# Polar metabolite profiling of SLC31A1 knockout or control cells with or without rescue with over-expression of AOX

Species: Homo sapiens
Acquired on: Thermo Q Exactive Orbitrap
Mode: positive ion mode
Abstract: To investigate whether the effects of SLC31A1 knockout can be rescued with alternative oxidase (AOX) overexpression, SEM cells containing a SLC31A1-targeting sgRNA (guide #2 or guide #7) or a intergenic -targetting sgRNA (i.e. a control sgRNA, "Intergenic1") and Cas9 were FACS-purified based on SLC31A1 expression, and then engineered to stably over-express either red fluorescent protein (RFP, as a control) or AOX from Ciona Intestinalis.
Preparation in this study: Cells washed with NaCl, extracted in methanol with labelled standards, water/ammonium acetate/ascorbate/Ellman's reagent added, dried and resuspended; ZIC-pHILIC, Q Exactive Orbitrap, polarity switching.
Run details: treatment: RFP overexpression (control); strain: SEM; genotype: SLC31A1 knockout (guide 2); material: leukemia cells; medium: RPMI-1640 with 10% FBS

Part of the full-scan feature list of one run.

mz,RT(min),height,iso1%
87.399,2.83,1.2e5,-
444.378,2.83,9.9e4,-
721.502,2.83,9.8e4,-
252.098,2.83,9.6e4,-
355.063,2.83,8.6e4,-
321.118,2.83,6.7e4,-
278.074,2.85,1.8e5,-
190.107,2.85,1.8e5,-
166.120,2.85,1.2e5,-
168.098,2.85,1.1e5,-
157.170,2.85,1.0e5,-
216.050,2.85,8.7e4,-
622.068,2.85,8.6e4,-
209.092,2.85,8.1e4,-
141.055,2.88,1.4e5,-
547.060,2.88,8.9e4,-
341.116,2.88,8.4e4,-
702.537,2.88,6.2e4,-
296.123,2.90,4.2e5,-
211.071,2.90,2.6e5,-
170.118,2.90,2.2e5,-
240.080,2.90,1.4e5,-
166.074,2.90,1.1e5,-
188.128,2.90,1.0e5,-
171.065,2.90,9.1e4,-
477.106,2.90,9.0e4,-
217.064,2.90,7.0e4,-
239.103,2.93,2.9e5,-
188.092,2.93,2.4e5,-
280.129,2.93,2.1e5,-
339.128,2.93,1.5e5,-
498.879,2.93,1.4e5,-
228.098,2.93,1.3e5,-
166.081,2.93,1.0e5,-
166.111,2.93,8.1e4,-
142.123,2.93,7.5e4,-
226.082,2.93,6.4e4,-
262.118,2.93,5.8e4,-
340.112,2.95,4.3e5,-
253.082,2.95,2.6e5,-
166.156,2.95,1.9e5,-
185.045,2.95,1.3e5,-
298.139,2.95,1.3e5,-
224.103,2.95,1.1e5,-
170.093,2.95,1.1e5,-
144.065,2.95,1.0e5,-
179.081,2.95,1.0e5,-
129.102,2.95,1.0e5,-
240.087,2.95,7.8e4,-
822.631,2.95,7.5e4,-
153.091,2.95,7.0e4,-
218.102,2.98,1.9e5,-
184.084,2.98,1.8e5,-
255.108,2.98,1.7e5,-
199.108,2.98,1.7e5,-
524.371,2.98,7.6e4,-
455.085,2.98,6.3e4,-
100.076,2.98,6.0e4,-
188.080,3.00,1.2e5,-
192.087,3.00,9.5e4,-
142.086,3.00,6.2e4,-
626.009,3.03,4.0e5,25
327.118,3.03,1.9e5,-
243.112,3.03,1.7e5,-
128.071,3.03,1.0e5,-
126.074,3.03,9.0e4,-
136.087,3.05,3.7e5,-
166.040,3.05,2.7e5,-
268.093,3.05,2.0e5,-
140.071,3.05,2.0e5,-
198.076,3.05,1.1e5,-
149.077,3.05,1.1e5,-
289.103,3.05,9.8e4,-
386.046,3.05,6.8e4,-
131.060,3.07,3.1e5,-
170.045,3.07,2.7e5,-
162.076,3.07,2.7e5,-
910.845,3.07,1.9e5,-
150.068,3.07,1.6e5,-
267.145,3.07,1.6e5,-
303.070,3.07,1.5e5,-
194.092,3.07,1.2e5,-
140.082,3.07,9.6e4,-
122.079,3.07,8.0e4,-
193.159,3.07,8.0e4,-
312.118,3.07,7.0e4,-
269.113,3.10,2.7e5,-
271.045,3.10,2.6e5,-
266.113,3.10,2.6e5,-
184.108,3.10,2.4e5,-
196.108,3.10,2.2e5,-
168.101,3.10,2.0e5,-
523.955,3.10,1.4e5,-
894.846,3.10,1.3e5,-
257.113,3.10,1.0e5,-
200.092,3.10,9.2e4,-
229.154,3.10,9.2e4,-
628.005,3.10,8.2e4,-
254.113,3.10,6.8e4,-
324.118,3.10,6.7e4,-
96.044,3.10,6.2e4,-
182.092,3.12,3.6e5,-
905.889,3.12,2.4e5,28
468.902,3.12,2.0e5,-
467.909,3.12,1.8e5,-
212.103,3.12,1.8e5,-
288.119,3.12,1.7e5,-
187.071,3.12,1.6e5,-
158.081,3.12,1.4e5,-
284.124,3.12,1.0e5,-
84.044,3.12,9.8e4,-
206.102,3.12,8.6e4,-
147.076,3.12,8.1e4,-
247.173,3.12,6.8e4,-
227.066,3.12,6.5e4,-
875.913,3.15,4.2e5,35
159.076,3.15,3.0e5,-
166.154,3.15,2.9e5,-
329.097,3.15,2.6e5,-
205.082,3.15,2.2e5,-
311.073,3.15,2.2e5,-
597.039,3.15,1.4e5,-
187.108,3.15,1.2e5,-
166.114,3.15,1.0e5,-
258.097,3.15,9.9e4,-
285.108,3.15,9.2e4,-
911.847,3.15,8.3e4,82
97.076,3.15,8.2e4,-
154.050,3.15,8.0e4,-
277.129,3.15,7.7e4,-
113.107,3.15,6.0e4,-
169.061,3.17,3.9e5,-
156.066,3.17,3.4e5,-
126.055,3.17,2.5e5,-
255.097,3.17,2.1e5,-
185.158,3.17,1.7e5,-
279.058,3.17,1.6e5,-
252.109,3.17,1.4e5,-
80.049,3.17,1.3e5,-
633.022,3.17,1.2e5,-
245.113,3.17,1.0e5,-
420.318,3.17,9.1e4,-
237.087,3.17,8.2e4,-
122.060,3.17,7.9e4,-
548.011,3.17,7.7e4,-
311.087,3.17,6.8e4,-
725.526,3.17,6.5e4,-
124.039,3.20,1.6e5,-
185.076,3.20,1.3e5,-
284.040,3.20,9.0e4,-
277.081,3.20,8.4e4,-
166.074,3.20,7.2e4,-
259.092,3.20,6.7e4,-
202.071,3.22,3.9e5,-
482.905,3.22,3.2e5,-
382.069,3.22,1.2e5,-
221.056,3.22,1.2e5,-
112.039,3.22,1.2e5,-
377.162,3.22,1.1e5,-
225.087,3.22,9.3e4,-
343.129,3.22,8.5e4,-
306.081,3.22,8.4e4,-
228.087,3.22,8.2e4,-
84.064,3.22,8.2e4,-
532.015,3.22,6.5e4,-
193.078,3.25,2.5e5,-
153.066,3.25,2.5e5,-
119.060,3.25,1.9e5,-
138.074,3.25,1.5e5,-
260.076,3.25,1.5e5,-
107.060,3.25,1.2e5,-
84.508,3.25,1.2e5,-
140.090,3.25,8.7e4,-
232.118,3.25,6.8e4,-
224.055,3.25,6.2e4,-
846.897,3.27,3.2e5,-
152.071,3.27,3.0e5,-
166.155,3.27,1.7e5,-
135.055,3.27,9.4e4,-
279.158,3.27,8.4e4,-
134.060,3.27,7.8e4,-
163.133,3.27,5.8e4,-
165.066,3.30,4.2e5,-
302.050,3.30,3.4e5,-
185.160,3.30,1.9e5,-
245.065,3.30,1.4e5,-
269.046,3.30,1.2e5,-
213.098,3.30,1.1e5,-
185.106,3.30,1.1e5,-
169.086,3.30,9.7e4,-
192.081,3.30,9.0e4,-
108.068,3.30,8.8e4,-
174.103,3.30,8.7e4,-
87.623,3.30,7.4e4,-
371.107,3.30,5.8e4,-
120.068,3.32,4.2e5,-
323.103,3.32,3.8e5,-
177.066,3.32,2.9e5,-
211.088,3.32,2.6e5,-
185.026,3.32,1.7e5,-
